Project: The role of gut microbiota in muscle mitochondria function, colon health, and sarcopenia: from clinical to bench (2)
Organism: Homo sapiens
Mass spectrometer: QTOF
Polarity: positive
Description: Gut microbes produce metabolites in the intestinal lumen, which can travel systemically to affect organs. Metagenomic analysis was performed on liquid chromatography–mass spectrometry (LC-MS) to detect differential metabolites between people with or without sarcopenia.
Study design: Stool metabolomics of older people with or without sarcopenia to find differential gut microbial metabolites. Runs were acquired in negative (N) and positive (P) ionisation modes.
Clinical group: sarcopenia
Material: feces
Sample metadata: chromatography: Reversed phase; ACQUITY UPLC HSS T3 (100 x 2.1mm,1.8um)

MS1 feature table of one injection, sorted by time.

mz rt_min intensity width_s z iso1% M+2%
282.135 2.18 4.1e2 2 - - -
84.045 2.18 3.9e2 3 - - -
226.109 2.18 3.8e2 3 - - -
261.129 2.18 3.8e2 2 - - -
417.140 2.18 3.8e2 2 - - -
257.151 2.18 3.5e2 2 - - -
182.080 2.18 3.4e2 3 - - -
165.054 2.19 1.6e3 4 - - -
173.165 2.19 1.5e3 3 - - -
99.044 2.19 8.5e2 3 - - -
301.089 2.19 8.2e2 2 - - -
247.108 2.19 6.8e2 3 - - -
229.133 2.19 4.9e2 3 - - -
216.123 2.19 4.4e2 2 - - -
283.079 2.19 3.7e2 2 - - -
335.162 2.19 3.3e2 3 - - -
143.019 2.19 3.1e2 15 - - -
258.217 2.19 1.6e3 4 - - -
219.148 2.19 7.9e2 4 - - -
141.091 2.19 5.1e2 2 - - -
284.196 2.19 4.7e2 4 - - -
97.065 2.19 4.7e2 3 - - -
81.070 2.19 4.1e2 7 - - -
252.159 2.20 1.4e3 3 - - -
293.186 2.21 9.2e2 4 - - -
103.039 2.21 6.1e2 3 - - -
387.125 2.21 5.0e2 3 - - -
83.050 2.22 1.2e3 4 - - -
68.050 2.22 1.1e3 4 - - -
218.126 2.22 8.9e2 3 - - -
148.112 2.22 3.8e2 2 - - -
254.103 2.22 3.7e2 16 - - -
255.133 2.23 8.8e2 5 - - -
175.123 2.23 5.3e2 3 - - -
91.015 2.23 3.3e2 21 - - -
71.953 2.23 3.2e2 8 - - -
308.197 2.24 1.3e3 4 - - -
237.124 2.24 1.3e3 4 - - -
299.171 2.24 1.0e3 6 - - -
274.213 2.24 4.4e2 2 - - -
327.155 2.24 1.3e3 4 - - -
385.110 2.24 1.3e3 3 - - -
170.056 2.24 7.7e2 2 - - -
239.175 2.24 6.9e2 4 - - -
380.155 2.24 4.5e2 2 - - -
179.154 2.24 4.4e2 5 - - -
94.041 2.24 3.6e2 8 - - -
245.088 2.25 1.0e3 3 - - -
225.125 2.25 9.1e2 4 - - -
267.070 2.25 6.0e2 2 - - -
185.129 2.25 4.0e2 2 - - -
207.112 2.25 3.5e2 2 - - -
292.119 2.25 3.3e2 2 - - -
237.160 2.26 1.1e3 3 - - -
299.123 2.26 9.3e2 3 - - -
222.085 2.26 6.9e2 5 - - -
161.047 2.26 3.3e2 2 - - -
246.007 2.27 1.1e3 3 - - -
190.050 2.27 1.1e3 4 - - -
114.502 2.27 8.0e2 3 - - -
206.044 2.27 7.3e2 3 - - -
144.045 2.27 6.4e2 2 - - -
320.993 2.27 6.2e2 3 - - -
305.150 2.27 4.3e2 30 - - -
160.039 2.27 3.3e2 2 - - -
373.280 2.28 7.7e2 2 - - -
373.317 2.28 7.6e2 2 - - -
188.184 2.28 6.7e2 4 - - -
285.113 2.28 5.5e2 2 - - -
169.133 2.28 5.4e2 2 - - -
297.149 2.28 4.5e2 4 - - -
288.123 2.28 4.2e2 3 - - -
333.181 2.28 4.0e2 6 - - -
336.191 2.29 6.4e2 5 - - -
100.505 2.29 2.8e2 2 - - -
259.177 2.29 1.7e3 4 - - -
72.045 2.29 4.0e2 3 - - -
53.019 2.29 3.8e2 15 - - -
239.140 2.29 3.6e2 7 - - -
272.233 2.30 8.6e2 4 - - -
259.201 2.30 6.5e2 3 - - -
353.171 2.30 6.4e2 6 - - -
278.063 2.30 5.1e2 3 - - -
240.133 2.30 4.6e2 4 - - -
192.066 2.31 1.5e3 4 - - -
229.154 2.31 9.6e2 14 - - -
253.127 2.31 7.9e2 3 - - -
182.079 2.31 6.1e2 4 - - -
123.044 2.31 5.9e2 4 - - -
207.103 2.31 5.4e2 3 - - -
170.080 2.31 5.0e2 2 - - -
301.176 2.31 4.9e2 2 - - -
254.102 2.31 4.3e2 3 - - -
473.117 2.31 4.0e2 6 - - -
189.091 2.31 3.7e2 2 - - -
142.087 2.31 3.6e2 2 - - -
168.113 2.31 3.3e2 4 - - -
216.102 2.32 1.3e3 4 - - -
194.118 2.32 1.2e3 3 - - -
223.095 2.32 9.6e2 4 - - -
